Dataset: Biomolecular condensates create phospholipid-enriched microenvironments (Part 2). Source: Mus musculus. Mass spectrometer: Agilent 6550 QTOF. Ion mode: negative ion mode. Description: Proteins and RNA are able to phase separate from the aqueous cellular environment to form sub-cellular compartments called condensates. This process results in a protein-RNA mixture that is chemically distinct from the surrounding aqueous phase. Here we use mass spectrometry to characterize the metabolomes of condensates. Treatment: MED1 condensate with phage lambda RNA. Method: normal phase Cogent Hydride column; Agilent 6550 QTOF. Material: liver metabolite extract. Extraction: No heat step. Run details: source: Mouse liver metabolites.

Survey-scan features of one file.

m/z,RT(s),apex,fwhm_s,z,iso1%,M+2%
345.999,36,1.5e6,4,1,15,2
340.001,36,1.3e6,7,1,22,-
267.015,36,9.6e5,5,1,12,-
688.996,36,7.4e5,3,1,29,-
660.042,36,5.7e5,3,1,27,-
343.003,36,4.3e5,5,-,-,-
631.088,36,1.5e5,4,-,-,-
103.920,36,1.3e5,4,-,-,-
300.006,36,1.1e5,8,-,-,-
687.002,36,1.0e5,3,-,-,-
331.997,36,9.8e4,6,-,-,-
338.007,36,6.8e4,15,-,-,-
288.006,36,5.1e4,10,-,-,-
316.045,37,4.2e6,7,1,17,2
417.073,37,1.3e6,14,1,24,4
253.000,37,9.6e5,6,1,11,-
252.015,37,9.0e5,6,-,-,-
326.030,37,2.6e5,7,1,18,-
435.083,37,2.4e5,14,1,24,-
449.098,37,2.1e5,15,1,25,-
359.990,37,1.9e5,7,-,-,-
223.025,37,1.7e5,5,-,-,-
165.020,37,1.6e5,13,-,-,-
125.996,37,1.4e5,5,-,-,-
234.005,37,1.4e5,7,-,-,-
433.067,37,1.1e5,11,-,-,-
285.991,37,1.1e5,12,-,-,-
104.001,37,1.1e5,5,-,-,-
607.131,37,1.0e5,12,-,-,-
208.025,37,7.8e4,7,-,-,-
209.009,37,7.3e4,10,-,-,-
418.030,37,7.1e4,13,-,-,-
164.035,37,6.9e4,12,-,-,-
335.047,37,6.9e4,10,-,-,-
190.015,37,5.7e4,7,-,-,-
82.006,37,5.6e4,5,-,-,-
373.083,37,5.2e4,14,-,-,-
324.032,37,5.0e4,13,-,-,-
333.038,37,5.0e4,14,-,-,-
389.077,37,4.8e4,14,-,-,-
219.488,38,6.3e5,14,2,23,-
191.020,38,1.5e5,15,-,-,-
394.986,38,1.3e5,13,-,-,-
350.997,38,1.2e5,14,-,-,-
477.938,38,1.2e5,8,-,-,-
461.965,38,8.5e4,7,-,-,-
94.981,38,6.1e4,16,-,-,-
138.985,39,6.2e4,20,-,-,-
539.941,39,4.7e4,12,-,-,-
59.014,40,9.4e5,17,1,3,-
194.906,40,3.6e5,15,-,-,-
155.002,40,1.8e5,17,-,-,-
123.043,40,9.8e4,16,-,-,-
94.995,42,1.2e5,16,-,-,-
313.064,42,1.2e5,15,1,14,-
555.915,42,7.8e4,14,1,32,23
118.993,42,7.5e4,19,-,-,-
174.955,42,6.9e4,15,-,-,-
173.958,42,6.2e4,14,-,-,-
180.990,42,4.7e4,18,-,-,-
154.948,43,1.1e5,16,-,-,-
195.906,43,6.2e4,14,-,-,-
171.139,43,5.1e4,14,-,-,-
326.991,43,4.8e4,67,-,-,-
248.974,44,4.0e6,67,1,2,-
116.929,44,1.2e6,16,-,-,-
255.233,44,1.8e5,16,1,17,-
283.264,44,1.6e5,16,1,21,-
130.946,44,1.5e5,17,-,-,-
117.929,44,1.4e5,16,-,-,-
246.940,44,1.1e5,15,-,-,-
100.934,44,9.6e4,17,-,-,-
431.088,44,9.2e4,16,1,32,-
130.993,44,6.9e4,63,-,-,-
194.990,44,6.9e4,65,-,-,-
145.540,44,6.3e4,14,-,-,-
244.989,44,5.2e4,18,-,-,-
157.123,44,4.8e4,13,-,-,-
172.958,45,5.6e5,16,-,-,-
391.008,45,2.2e5,15,1,27,15
115.921,45,2.2e5,17,-,-,-
144.992,45,1.7e5,18,-,-,-
416.088,45,6.3e4,13,-,-,-
405.021,45,5.3e4,15,1,39,-
192.990,45,5.3e4,18,-,-,-
276.993,45,5.2e4,19,-,-,-
295.889,45,5.1e4,12,-,-,-
294.983,45,5.0e4,13,-,-,-
232.925,46,4.8e6,15,-,-,-
310.902,46,1.4e6,14,-,-,-
305.099,46,8.6e5,14,1,12,-
292.946,46,7.2e5,15,1,17,13
293.891,46,4.1e5,14,-,-,-
370.869,46,4.1e5,13,1,26,22
312.900,46,2.2e5,14,1,16,-
162.983,46,1.2e5,19,-,-,-
430.835,46,1.1e5,11,1,32,26
334.063,46,7.4e4,14,-,-,-
220.989,46,5.4e4,21,-,-,-
34.968,46,5.0e4,14,-,-,-
291.084,47,5.4e6,15,1,10,2
292.892,47,2.2e6,14,-,-,-
233.925,47,7.2e5,15,-,-,-
262.068,47,6.3e5,14,1,11,-
234.923,47,5.1e5,15,-,-,-
145.039,47,4.8e5,16,1,3,-
336.899,47,4.1e5,12,1,24,16
294.890,47,3.3e5,14,-,-,-
311.902,47,2.6e5,14,-,-,-
258.921,47,1.2e5,14,-,-,-
290.099,47,1.2e5,15,-,-,-
352.858,47,1.0e5,12,1,28,19
335.902,47,9.6e4,12,-,-,-
132.923,47,6.5e4,16,-,-,-
114.934,47,6.0e4,16,-,-,-
412.824,47,5.4e4,11,-,-,-
88.004,47,5.1e4,16,-,-,-
329.039,48,1.7e5,14,1,16,-
228.010,48,1.2e5,5,-,-,-
199.997,48,9.3e4,6,-,-,-
207.995,48,8.8e4,5,-,-,-
39.004,48,7.9e4,16,-,-,-
235.923,48,6.0e4,13,-,-,-
396.865,49,4.7e4,10,-,-,-
298.945,51,2.2e7,9,1,6,5
321.044,51,1.0e6,5,1,17,6
212.003,51,4.5e5,5,1,13,-
293.179,51,4.3e5,6,1,19,-
280.953,51,3.8e5,7,-,-,-
489.277,51,3.7e5,6,1,30,-
421.227,51,2.0e5,5,1,21,-
279.164,51,2.0e5,5,-,-,-
465.304,51,2.0e5,5,1,31,-
309.173,51,1.5e5,6,-,-,-
349.003,51,1.3e5,7,1,25,-
248.081,51,1.1e5,5,-,-,-
98.949,51,9.7e4,6,-,-,-
337.204,51,6.3e4,6,-,-,-
363.016,51,5.5e4,5,-,-,-
337.036,51,5.2e4,6,-,-,-
311.169,52,5.5e6,6,1,17,4
325.185,52,4.8e6,6,1,19,4
339.200,52,2.9e6,5,1,19,5
265.149,52,1.8e6,5,1,13,5
435.958,52,1.2e6,7,1,9,9
417.210,52,2.4e5,5,1,27,-
333.008,52,2.1e5,6,1,21,-
187.007,52,1.6e5,6,-,-,-
172.992,52,1.6e5,6,-,-,-
188.985,52,1.4e5,11,-,-,-
323.189,52,1.0e5,5,-,-,-
421.942,52,1.0e5,8,-,-,-
201.023,52,9.9e4,6,-,-,-
353.208,52,7.7e4,5,-,-,-
499.150,52,6.3e4,5,-,-,-
451.953,52,5.4e4,8,-,-,-
297.154,53,1.6e6,7,1,16,-
603.259,53,2.4e5,8,1,33,10
617.275,53,2.1e5,8,1,34,11
631.290,53,1.4e5,7,1,33,-
425.109,53,1.1e5,6,1,31,-
589.245,53,7.7e4,9,-,-,-
485.134,53,7.1e4,6,-,-,-
439.124,53,6.9e4,6,-,-,-
574.243,53,6.8e4,6,-,-,-
557.238,53,6.1e4,7,-,-,-
588.259,53,6.0e4,6,-,-,-
317.176,53,5.1e4,5,-,-,-
660.043,54,1.5e5,16,-,-,-
411.093,54,1.2e5,6,-,-,-
688.999,54,8.1e4,15,1,37,-
637.359,55,5.8e4,6,1,42,-
651.375,55,5.2e4,6,-,-,-
61.988,57,8.0e5,13,-,-,-
161.914,57,4.1e5,11,-,-,-
254.982,57,3.2e5,10,1,9,7
207.012,57,1.3e5,13,-,-,-
473.282,57,8.1e4,9,1,31,-
162.914,57,5.1e4,11,-,-,-
168.990,58,8.5e4,50,-,-,-
485.283,59,6.9e5,7,1,32,6
180.843,59,2.2e5,8,-,-,-
178.845,59,2.2e5,7,-,-,-
133.992,60,6.0e5,9,1,5,5
171.012,60,2.5e5,10,1,9,8
426.083,60,8.1e4,5,-,-,-
403.066,60,7.1e4,16,-,-,-
169.018,60,4.7e4,13,-,-,-
110.976,61,4.0e5,13,-,-,-
80.917,62,1.8e5,11,-,-,-
497.167,62,7.2e4,15,-,-,-
116.929,63,4.5e5,8,-,-,-
232.925,63,3.9e5,4,-,-,-
391.009,63,2.2e5,8,1,26,12
59.013,63,2.0e5,8,-,-,-
248.081,63,2.0e5,7,2,30,-
194.906,63,1.8e5,8,-,-,-
78.919,63,1.5e5,9,-,-,-
292.892,63,1.4e5,4,-,-,-
158.940,63,1.2e5,15,1,14,-
310.902,63,9.8e4,4,-,-,-
292.946,63,7.1e4,5,-,-,-
242.997,63,7.1e4,15,-,-,-
631.089,63,6.6e4,18,1,31,-
361.995,63,6.1e4,6,-,-,-
234.922,63,5.9e4,5,-,-,-
155.002,63,5.9e4,10,-,-,-
172.958,63,5.2e4,6,-,-,-
496.273,64,7.1e4,13,1,36,-
130.945,64,6.1e4,9,-,-,-
117.929,64,5.7e4,8,-,-,-
377.197,64,5.1e4,12,-,-,-
393.192,65,5.4e4,12,-,-,-
189.002,65,5.0e4,8,-,-,-
865.501,66,5.7e4,6,1,58,-
512.269,67,7.5e5,8,1,29,8
170.996,68,9.3e4,14,-,-,-
132.954,69,5.4e4,21,-,-,-
153.869,70,8.1e4,21,-,-,-
215.024,70,6.5e4,15,-,-,-
155.866,70,5.6e4,21,-,-,-
449.099,70,5.0e4,16,-,-,-
130.957,71,1.4e5,22,-,-,-
191.020,72,8.0e4,17,-,-,-
273.008,72,7.9e4,15,1,24,-
259.011,73,8.4e4,14,-,-,-
246.994,73,5.5e4,13,1,26,-
498.290,74,8.7e5,8,1,29,8
262.069,74,5.8e5,22,1,11,2
261.009,74,7.0e4,10,-,-,-
245.012,74,6.6e4,14,-,-,-
137.892,75,5.3e4,37,-,-,-
134.895,76,1.4e6,36,-,-,-
136.892,76,4.5e5,37,-,-,-
135.895,76,1.6e5,37,-,-,-
636.277,76,6.9e4,5,-,-,-
132.901,76,6.8e4,37,-,-,-
664.308,76,4.9e4,5,-,-,-
608.246,76,4.7e4,5,-,-,-
818.487,78,8.3e4,6,1,54,43
686.269,78,4.8e4,5,-,-,-
919.331,78,3.1e6,8,1,55,46
946.348,78,2.3e5,6,1,58,19
774.969,80,6.6e4,5,-,-,-
671.267,80,1.3e5,7,1,37,41
479.224,80,6.3e4,5,-,-,-
300.039,81,1.3e5,25,1,12,-
613.460,82,7.5e4,3,-,-,-
563.504,83,2.6e5,4,1,37,-
419.230,83,1.1e5,6,1,28,-
319.242,84,9.1e5,4,1,20,31
283.265,84,5.1e5,4,1,21,-
561.489,84,4.3e5,4,1,39,-
519.252,84,4.2e5,6,1,33,38
559.473,84,7.6e4,4,-,-,-
207.140,84,6.4e4,5,-,-,-
597.464,84,5.4e4,5,-,-,-
557.458,84,5.3e4,4,-,-,-
34.968,85,7.9e5,6,-,-,-
255.234,85,5.9e5,4,1,17,-
36.965,85,3.2e5,7,-,-,-
317.225,85,1.1e5,4,-,-,-
292.213,85,7.3e4,3,-,-,-
410.222,86,2.1e6,6,1,22,30
437.242,86,1.3e5,7,1,24,11
393.278,86,1.1e5,6,1,25,37
165.979,86,5.5e4,6,-,-,-
242.177,87,2.5e5,5,1,17,-
372.304,87,1.4e5,5,1,26,35
333.220,87,8.0e4,4,-,-,-
278.153,87,6.4e4,5,-,-,-
299.259,87,5.3e4,4,-,-,-
365.245,87,4.8e4,6,-,-,-
271.228,87,4.7e4,3,-,-,-
293.177,88,4.8e5,4,1,18,-
329.153,88,1.6e5,4,-,-,-
236.106,88,6.0e4,6,-,-,-
331.150,88,5.3e4,4,-,-,-
551.242,88,5.3e4,9,1,36,40
404.294,89,2.0e5,11,1,26,35
421.154,90,1.6e5,6,1,22,37
514.284,91,4.6e5,5,1,31,9
388.298,91,1.1e5,5,1,28,31
418.273,92,6.5e4,9,1,29,-
153.005,93,1.2e5,5,-,-,-
188.982,93,1.1e5,4,-,-,-
402.278,93,5.5e4,7,1,32,-
420.288,94,1.5e5,9,1,27,39
406.306,95,1.1e5,4,-,-,-
183.067,95,7.8e4,8,-,-,-
345.208,95,5.0e4,4,-,-,-
186.967,97,8.0e5,5,1,5,42
208.935,97,5.9e5,16,-,-,-
210.932,97,2.5e5,16,-,-,-
209.935,97,6.8e4,15,-,-,-
453.132,98,1.4e5,5,1,27,38
158.939,98,7.3e4,7,-,-,-
241.012,99,2.8e5,6,1,9,31
194.906,100,5.6e4,7,-,-,-
330.919,100,5.2e4,6,-,-,-
396.020,101,2.4e5,4,-,-,-
398.018,101,1.2e5,5,-,-,-
514.285,103,1.0e7,4,1,30,8
305.100,103,7.3e5,161,1,13,-
512.269,103,7.1e5,4,1,30,-
124.991,103,5.9e5,4,-,-,-
163.019,103,2.5e5,5,-,-,-
166.018,103,2.5e5,4,-,-,-
80.965,103,1.9e5,5,-,-,-
290.100,103,1.5e5,70,-,-,-
152.002,103,1.3e5,4,-,-,-
136.007,103,1.3e5,5,-,-,-
530.279,103,1.2e5,4,1,34,-
110.976,103,1.0e5,19,-,-,-
196.028,103,8.6e4,4,-,-,-
571.165,103,8.1e4,4,-,-,-
261.028,103,7.8e4,4,-,-,-
885.548,103,5.8e4,5,1,62,-
217.032,103,5.5e4,4,-,-,-
262.069,104,7.9e5,62,1,10,2
497.167,104,4.2e5,5,1,29,13
188.982,104,4.2e5,5,-,-,-
220.988,104,2.3e5,4,-,-,-
248.080,104,2.1e5,4,2,31,-
170.991,104,2.1e5,4,-,-,-
238.979,104,1.5e5,4,-,-,-
270.985,104,1.1e5,4,-,-,-
252.997,104,1.0e5,27,-,-,-
483.151,104,9.3e4,5,-,-,-
202.997,104,7.4e4,5,-,-,-
285.001,104,5.3e4,11,-,-,-
241.072,104,4.8e4,4,-,-,-
806.375,105,2.8e5,9,1,41,14
153.869,105,2.5e5,8,-,-,-
417.074,105,1.9e5,45,-,-,-
138.985,105,1.8e5,5,-,-,-
155.866,105,1.8e5,8,-,-,-
789.257,105,5.2e4,14,1,38,-
455.109,105,5.2e4,8,-,-,-
374.050,105,5.0e4,7,-,-,-
173.009,106,3.1e5,23,1,9,-
142.999,106,3.1e5,25,-,-,-
403.066,106,2.3e5,8,1,14,8
255.233,106,2.0e5,11,1,17,-
283.264,106,1.4e5,10,1,21,-
99.009,106,1.4e5,25,-,-,-
210.984,106,5.7e4,24,-,-,-
226.997,107,5.9e6,22,1,6,34
208.986,107,1.6e5,24,-,-,-
145.014,107,6.1e4,28,-,-,-
302.999,107,6.0e4,20,-,-,-
59.013,109,7.6e5,12,1,3,-
229.998,109,1.3e5,23,-,-,-
165.020,112,5.5e4,97,-,-,-
129.019,113,1.5e5,27,-,-,-
111.009,113,1.3e5,24,-,-,-
621.129,113,9.6e4,53,1,25,15
355.050,113,5.4e4,14,-,-,-
191.020,114,2.0e5,27,-,-,-
242.033,114,7.3e4,22,-,-,-
254.015,114,5.8e4,34,-,-,-
302.037,115,9.5e4,13,1,17,-
132.954,115,7.3e4,21,-,-,-
130.957,116,1.9e5,25,-,-,-
208.935,119,3.7e5,12,-,-,-
210.932,119,1.6e5,12,-,-,-
181.051,122,7.4e4,22,-,-,-
112.986,125,3.9e5,243,-,-,-
158.940,126,7.6e4,226,-,-,-
118.992,126,5.4e4,156,-,-,-
144.993,129,1.2e5,54,-,-,-
68.996,133,8.5e4,240,-,-,-
279.039,135,7.1e5,14,1,11,32
293.176,135,7.1e4,59,-,-,-
243.063,136,4.9e5,13,1,12,-
487.131,136,9.1e4,9,1,23,-
381.007,137,2.0e5,12,1,25,17
303.028,137,6.2e4,13,-,-,-
242.177,138,7.4e4,23,-,-,-
116.929,139,6.1e5,203,-,-,-
401.106,139,4.7e4,10,-,-,-
340.001,140,9.7e4,193,-,-,-
157.037,141,3.6e5,14,1,6,-
41.998,142,5.2e4,16,-,-,-
315.042,143,1.0e6,149,-,-,-
103.040,143,2.3e5,23,-,-,-
117.929,143,7.8e4,202,-,-,-
136.007,144,1.4e5,21,-,-,-
298.059,144,7.3e4,17,-,-,-
124.008,145,6.2e4,19,-,-,-
316.045,146,1.2e5,182,-,-,-
217.981,146,8.0e4,20,-,-,-
155.002,153,1.1e5,62,-,-,-
151.027,154,4.7e5,16,1,7,-
336.899,154,6.2e4,30,-,-,-
154.965,156,7.7e4,19,-,-,-
232.926,159,2.7e6,17,-,-,-
292.892,159,9.2e5,17,-,-,-
310.902,159,5.2e5,18,-,-,-
233.925,159,3.8e5,18,-,-,-
